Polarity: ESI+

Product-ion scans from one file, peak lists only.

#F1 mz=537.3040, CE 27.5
{"x": [115.0369, 445.2557, 537.3032], "RelativeIntensity": [1, 1, 100]}

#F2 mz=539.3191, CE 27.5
{"x": [81.0705, 91.0547, 93.0705, 185.0422, 203.0532, 259.0804, 539.3195], "RelativeIntensity": [1, 1, 1, 1, 1, 1, 100]}

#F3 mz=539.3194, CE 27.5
{"x": [69.2072, 115.0365, 259.0789, 539.3187], "RelativeIntensity": [1, 1, 1, 100]}

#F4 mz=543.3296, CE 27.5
{"x": [267.1203, 543.3288], "RelativeIntensity": [100, 3]}

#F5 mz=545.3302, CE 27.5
{"x": [127.0391, 197.0805, 383.1133, 383.2775, 545.3294], "RelativeIntensity": [1, 1, 1, 1, 100]}

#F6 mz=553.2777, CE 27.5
{"x": [53.0368, 67.0550, 69.9871, 69.9908, 83.0357, 98.9763, 174.9870, 317.1796, 493.1642, 553.2772], "RelativeIntensity": [1, 1, 2, 2, 1, 1, 1, 2, 2, 100]}

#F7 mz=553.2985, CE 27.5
{"x": [127.0398, 184.0736, 185.0429, 201.0363, 275.0753, 301.0917, 331.1006, 415.1948, 483.2228, 553.2983], "RelativeIntensity": [1, 2, 2, 1, 1, 1, 4, 1, 2, 100]}

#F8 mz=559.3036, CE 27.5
{"x": [67.0551, 79.0549, 81.0705, 91.0547, 93.0703, 105.0703, 283.0942, 301.0956, 541.3571, 559.2995], "RelativeIntensity": [3, 2, 2, 3, 3, 2, 100, 2, 4, 8]}

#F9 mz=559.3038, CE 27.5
{"x": [55.0551, 67.0550, 81.0702, 91.0551, 104.1077, 105.0700, 119.0864, 142.0354, 541.3138, 559.3036], "RelativeIntensity": [5, 5, 4, 4, 9, 4, 4, 4, 6, 100]}

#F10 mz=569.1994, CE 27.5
{"x": [60.0817, 86.0971, 87.1004, 125.0000, 184.0734, 185.0770, 471.1627, 499.1572, 537.1753, 569.1993], "RelativeIntensity": [3, 12, 2, 9, 41, 8, 10, 15, 2, 100]}

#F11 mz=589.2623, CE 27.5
{"x": [86.0970, 125.0002, 184.0734, 353.0836, 355.0989, 381.0797, 383.0941, 451.1212, 453.1367, 589.2617], "RelativeIntensity": [17, 12, 55, 16, 17, 17, 15, 100, 28, 92]}

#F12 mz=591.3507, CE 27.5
{"x": [79.0549, 91.0550, 147.0443, 196.1448, 244.7487, 322.1050, 541.3126, 573.3378, 580.0534, 591.3514], "RelativeIntensity": [1, 1, 2, 1, 1, 1, 9, 2, 1, 100]}

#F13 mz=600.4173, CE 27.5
{"x": [93.0705, 105.0703, 107.0859, 119.0858, 121.1014, 133.1012, 145.1012, 157.1013, 221.1531, 352.2396], "RelativeIntensity": [80, 99, 74, 92, 71, 67, 82, 100, 100, 100]}

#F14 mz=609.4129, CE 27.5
{"x": [61.9318, 73.0477, 81.0708, 91.0579, 202.0159, 285.0094, 349.4281, 355.0714, 577.0925, 609.4122], "RelativeIntensity": [1, 2, 1, 3, 1, 2, 1, 3, 1, 100]}

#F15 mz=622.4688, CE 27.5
{"x": [404.1975, 420.2272, 432.1855, 446.2049, 447.2139, 448.2211, 475.2069, 476.2151, 534.2582, 562.2529], "RelativeIntensity": [23, 36, 39, 34, 34, 38, 30, 33, 70, 100]}

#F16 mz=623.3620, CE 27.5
{"x": [56.9657, 79.0549, 199.0641, 243.0903, 261.1013, 331.1578, 349.1685, 367.1792, 372.1843, 623.3613], "RelativeIntensity": [21, 15, 5, 15, 8, 96, 88, 7, 19, 100]}

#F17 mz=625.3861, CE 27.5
{"x": [69.0706, 79.0549, 81.0704, 93.0703, 105.0700, 133.1010, 333.2031, 593.2632, 607.3903, 625.3853], "RelativeIntensity": [3, 4, 6, 3, 3, 3, 4, 4, 3, 100]}

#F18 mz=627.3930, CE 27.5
{"x": [56.9646, 97.9668, 110.9757, 128.9861, 146.9965, 315.1627, 333.1734, 351.1841, 356.1896, 374.2000], "RelativeIntensity": [12, 4, 8, 9, 4, 50, 100, 51, 11, 6]}

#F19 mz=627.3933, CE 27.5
{"x": [56.9648, 189.0800, 213.0797, 231.0904, 315.1634, 333.1734, 351.1842, 369.1950, 374.2000, 627.3951], "RelativeIntensity": [16, 4, 5, 5, 5, 60, 100, 20, 18, 60]}

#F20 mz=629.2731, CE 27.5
{"x": [67.0550, 89.0605, 480.2728, 597.4944, 629.2730], "RelativeIntensity": [1, 1, 1, 1, 100]}

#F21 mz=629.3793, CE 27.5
{"x": [337.1747, 338.1780], "RelativeIntensity": [100, 2]}

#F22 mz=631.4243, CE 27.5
{"x": [56.9657, 110.9756, 128.9861, 317.1784, 335.1891, 336.1930, 353.1999, 358.2051, 376.2156, 595.4032], "RelativeIntensity": [12, 3, 4, 35, 100, 4, 28, 16, 5, 8]}

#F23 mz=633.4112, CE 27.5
{"x": [339.1907, 340.1941, 633.4018], "RelativeIntensity": [100, 3, 4]}

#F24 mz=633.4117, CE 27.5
{"x": [62.9826, 269.1122, 321.1800, 339.1905, 340.1941, 597.3762], "RelativeIntensity": [7, 4, 5, 100, 4, 9]}

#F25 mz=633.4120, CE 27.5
{"x": [62.9826, 321.1801, 339.1905, 340.1938, 597.3762], "RelativeIntensity": [5, 4, 100, 3, 13]}

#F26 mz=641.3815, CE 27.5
{"x": [67.0551, 70.0620, 70.0655, 81.0706, 93.0705, 95.0863, 119.0858, 597.2698, 623.3905, 641.3818], "RelativeIntensity": [1, 1, 1, 1, 1, 1, 1, 1, 1, 100]}

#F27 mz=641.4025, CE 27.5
{"x": [146.0968, 244.0739, 304.0934, 331.1862, 333.2031, 529.3174, 543.3254, 559.3274, 641.4023], "RelativeIntensity": [1, 1, 1, 1, 1, 1, 1, 1, 100]}

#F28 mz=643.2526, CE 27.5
{"x": [81.0706, 83.9648, 95.0856, 101.0244, 104.9176, 416.6910, 598.1262, 643.2526], "RelativeIntensity": [1, 1, 1, 1, 1, 1, 1, 100]}

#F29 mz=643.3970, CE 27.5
{"x": [67.0550, 81.0705, 95.0861, 105.0705, 107.0861, 337.2733, 557.3391, 571.0645, 625.4003, 643.3979], "RelativeIntensity": [3, 4, 2, 2, 2, 2, 2, 2, 3, 100]}

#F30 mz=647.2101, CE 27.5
{"x": [81.0706, 91.0545, 95.0860, 99.0809, 105.0703, 109.1014, 153.0180, 167.1071, 259.0966, 647.2081], "RelativeIntensity": [3, 1, 2, 2, 2, 2, 2, 1, 2, 100]}

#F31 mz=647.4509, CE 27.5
{"x": [251.1123, 269.1234, 335.2190, 336.2217, 353.2170], "RelativeIntensity": [4, 8, 100, 4, 10]}

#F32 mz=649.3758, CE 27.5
{"x": [315.1114, 315.1638, 318.0750, 355.1633, 373.1658, 613.3539, 614.3602, 631.3640, 632.3681, 649.3751], "RelativeIntensity": [2, 1, 3, 41, 7, 33, 2, 41, 3, 100]}

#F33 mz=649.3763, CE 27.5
{"x": [275.0917, 286.0852, 304.0955, 318.0750, 336.0870, 355.1631, 373.1655, 613.3534, 631.3641, 649.3750], "RelativeIntensity": [2, 7, 11, 28, 3, 60, 9, 14, 26, 100]}

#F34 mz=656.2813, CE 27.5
{"x": [121.0650, 169.0760, 263.0811, 265.0970, 287.0548, 335.1387, 336.1413, 363.1337, 497.1904, 525.1874], "RelativeIntensity": [3, 100, 2, 24, 13, 59, 3, 50, 2, 7]}

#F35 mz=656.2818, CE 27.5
{"x": [121.0649, 169.0761, 263.0821, 265.0971, 287.0548, 335.1388, 336.1434, 363.1337, 412.1295, 525.1869], "RelativeIntensity": [3, 100, 3, 25, 17, 61, 3, 47, 3, 6]}

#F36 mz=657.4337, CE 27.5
{"x": [55.0774, 67.0549, 83.0866, 202.1594, 244.2060, 250.8069, 315.1947, 333.2049, 365.2315, 657.4350], "RelativeIntensity": [1, 1, 1, 2, 1, 1, 1, 1, 4, 100]}

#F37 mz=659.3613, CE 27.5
{"x": [153.0182, 271.0595, 299.0549, 311.0551, 335.0944, 451.1754, 461.1599, 479.1704, 497.1806, 659.3612], "RelativeIntensity": [8, 6, 7, 4, 9, 6, 9, 21, 35, 100]}

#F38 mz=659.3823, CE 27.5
{"x": [56.9656, 239.0951, 241.1110, 259.1218, 331.1569, 349.1682, 351.2014, 367.1792, 390.1954, 659.3824], "RelativeIntensity": [16, 7, 45, 40, 14, 81, 13, 100, 19, 68]}

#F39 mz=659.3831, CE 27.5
{"x": [56.9656, 213.0797, 255.0903, 267.0904, 269.1059, 285.1008, 287.1165, 349.1683, 367.1792, 659.3829], "RelativeIntensity": [35, 21, 25, 37, 100, 38, 30, 32, 79, 56]}

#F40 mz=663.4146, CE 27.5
{"x": [56.9657, 255.0905, 267.0904, 269.1060, 285.1009, 333.1732, 351.1842, 369.1948, 392.2104, 663.4141], "RelativeIntensity": [31, 32, 33, 49, 36, 17, 60, 100, 16, 58]}

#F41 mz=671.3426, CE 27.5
{"x": [153.0181, 271.0598, 272.0634], "RelativeIntensity": [4, 100, 3]}

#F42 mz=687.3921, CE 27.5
{"x": [165.0906, 245.0639, 275.0745, 305.0838, 320.1616, 347.0943, 355.1864, 365.1057, 525.3409, 687.3926], "RelativeIntensity": [1, 1, 1, 5, 1, 1, 4, 21, 1, 100]}

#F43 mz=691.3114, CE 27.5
{"x": [153.0182, 271.0598, 272.0633], "RelativeIntensity": [4, 100, 3]}

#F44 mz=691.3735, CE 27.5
{"x": [56.9656, 153.0182, 251.0952, 255.0900, 269.1059, 271.0601, 287.1162, 365.1638, 383.1738, 406.1908], "RelativeIntensity": [28, 15, 20, 12, 100, 36, 27, 89, 57, 11]}

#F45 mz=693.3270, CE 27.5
{"x": [153.0182, 271.0598, 272.0631], "RelativeIntensity": [4, 100, 2]}

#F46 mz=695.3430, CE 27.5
{"x": [153.0182, 271.0600, 272.0636], "RelativeIntensity": [4, 100, 4]}

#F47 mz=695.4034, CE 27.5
{"x": [56.9657, 213.0799, 255.0903, 269.1060, 287.1167, 331.1580, 349.1686, 367.1792, 385.1899, 695.4025], "RelativeIntensity": [8, 7, 7, 27, 10, 9, 15, 100, 13, 24]}

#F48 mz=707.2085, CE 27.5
{"x": [143.0189, 161.0296, 173.0296, 185.0293, 197.0294, 245.0505, 263.0612, 305.0715, 365.0936, 425.1137], "RelativeIntensity": [20, 14, 17, 32, 14, 100, 12, 12, 48, 41]}

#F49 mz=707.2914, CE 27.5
{"x": [172.0395, 204.0656, 229.0974, 273.1232, 289.1180, 300.1111, 315.1338, 333.1443, 351.1552, 550.2186], "RelativeIntensity": [13, 18, 8, 13, 9, 6, 6, 100, 18, 7]}

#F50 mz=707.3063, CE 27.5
{"x": [153.0182, 287.0550, 288.0582], "RelativeIntensity": [5, 100, 4]}

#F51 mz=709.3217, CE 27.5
{"x": [153.0182, 287.0548, 288.0581], "RelativeIntensity": [4, 100, 3]}

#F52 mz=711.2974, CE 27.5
{"x": [69.0341, 85.0291, 97.0288, 97.0654, 109.0286, 153.0181, 205.0702, 230.0424, 467.1882, 711.2955], "RelativeIntensity": [2, 4, 3, 2, 3, 4, 2, 3, 3, 100]}

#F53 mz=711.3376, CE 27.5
{"x": [153.0182, 287.0548, 288.0583], "RelativeIntensity": [4, 100, 3]}

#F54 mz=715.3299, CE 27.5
{"x": [93.0708, 176.9241, 194.9351, 320.9660, 362.9774, 380.9879, 581.1824, 655.2182, 715.3298], "RelativeIntensity": [1, 1, 1, 2, 1, 1, 1, 3, 100]}

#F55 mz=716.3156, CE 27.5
{"x": [81.0705, 89.0391, 117.0337, 137.0597, 145.0284, 149.0597, 163.0389, 175.0754, 177.0546, 519.2222], "RelativeIntensity": [5, 5, 14, 15, 43, 6, 3, 4, 100, 12]}

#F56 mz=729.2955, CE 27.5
{"x": [149.0210, 163.0390, 167.0704, 353.1574, 371.1676, 453.2089, 497.1998, 505.2411, 567.2404, 729.2938], "RelativeIntensity": [6, 8, 6, 4, 40, 4, 9, 7, 5, 100]}

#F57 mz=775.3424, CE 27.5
{"x": [98.9758, 131.0017, 149.0122, 158.9965, 170.9965, 189.0070, 293.0540, 321.0490, 455.1075, 715.3200], "RelativeIntensity": [76, 37, 36, 35, 42, 38, 47, 100, 46, 61]}

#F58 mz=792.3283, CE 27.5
{"x": [89.0391, 117.0338, 135.0441, 145.0285, 163.0390, 181.0495, 235.1327, 253.1434, 289.1646, 325.0917], "RelativeIntensity": [3, 4, 9, 9, 100, 4, 3, 8, 5, 13]}

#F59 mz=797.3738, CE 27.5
{"x": [123.0806, 179.1429, 257.0444, 285.0391, 287.0548, 293.2108, 349.2736, 351.2887, 447.0952, 449.1077], "RelativeIntensity": [12, 9, 48, 16, 100, 7, 16, 3, 3, 12]}

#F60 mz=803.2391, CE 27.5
{"x": [107.0495, 109.0287, 139.0390, 153.0182, 165.0548, 177.0547, 209.0807, 271.0599, 433.1127, 609.1592], "RelativeIntensity": [3, 3, 4, 4, 8, 4, 6, 100, 4, 3]}

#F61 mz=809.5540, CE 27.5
{"x": [335.2191, 497.3236, 498.3263], "RelativeIntensity": [44, 100, 3]}

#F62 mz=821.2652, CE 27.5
{"x": [153.0182, 287.0548, 288.0576, 329.1379, 337.1432, 355.1538], "RelativeIntensity": [6, 100, 2, 2, 2, 4]}

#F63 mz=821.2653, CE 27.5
{"x": [153.0182, 287.0548, 329.1379, 337.1428, 355.1539], "RelativeIntensity": [6, 100, 2, 2, 4]}

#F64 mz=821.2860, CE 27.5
{"x": [153.0183, 271.0600, 272.0633, 287.0549, 288.0581, 659.2341], "RelativeIntensity": [4, 100, 2, 5, 3, 5]}

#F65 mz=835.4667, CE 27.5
{"x": [81.0705, 95.0860, 109.1015, 137.0961, 163.0390, 165.0910, 166.0943, 205.1222, 323.2577, 475.3417], "RelativeIntensity": [3, 3, 4, 8, 2, 100, 5, 3, 4, 7]}

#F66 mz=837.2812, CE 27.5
{"x": [153.0181, 165.0911, 287.0549, 449.1087, 675.2281], "RelativeIntensity": [4, 6, 100, 2, 5]}

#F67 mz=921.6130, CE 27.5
{"x": [128.9860, 146.9964, 315.1628, 333.1735, 351.1842, 356.1896, 374.2000, 591.3719, 609.3827, 627.3927], "RelativeIntensity": [4, 3, 47, 100, 15, 11, 6, 8, 4, 3]}

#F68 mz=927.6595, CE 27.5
{"x": [128.9860, 317.1784, 333.1726, 335.1891, 353.1996, 358.2055, 376.2158, 595.4031, 613.4132, 631.4264], "RelativeIntensity": [3, 41, 4, 100, 28, 15, 4, 44, 11, 5]}

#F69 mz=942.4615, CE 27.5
{"x": [71.0737, 86.0970, 98.9846, 104.1075, 125.0000, 184.0733, 588.3657], "RelativeIntensity": [3, 29, 3, 3, 20, 100, 27]}

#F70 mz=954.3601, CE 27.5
{"x": [89.0391, 117.0338, 135.0441, 145.0285, 163.0389, 181.0495, 253.1432, 289.1646, 325.0917, 487.1237], "RelativeIntensity": [4, 4, 10, 9, 100, 4, 4, 3, 12, 2]}

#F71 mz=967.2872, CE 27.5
{"x": [107.0495, 119.0494, 139.0389, 147.0440, 153.0181, 271.0598], "RelativeIntensity": [2, 3, 3, 7, 4, 100]}

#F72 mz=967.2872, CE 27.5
{"x": [119.0494, 147.0440, 153.0182, 165.0547, 167.0703, 231.0646, 271.0598], "RelativeIntensity": [2, 6, 4, 3, 2, 2, 100]}

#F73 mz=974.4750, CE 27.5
{"x": [81.0342, 89.0391, 117.0337, 135.0442, 145.0285, 163.0390, 181.0496, 307.0815, 325.0918], "RelativeIntensity": [2, 4, 5, 10, 9, 100, 6, 4, 16]}

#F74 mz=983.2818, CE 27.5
{"x": [119.0494, 139.0390, 147.0440, 153.0182, 271.0599, 287.0548], "RelativeIntensity": [2, 3, 7, 6, 27, 100]}
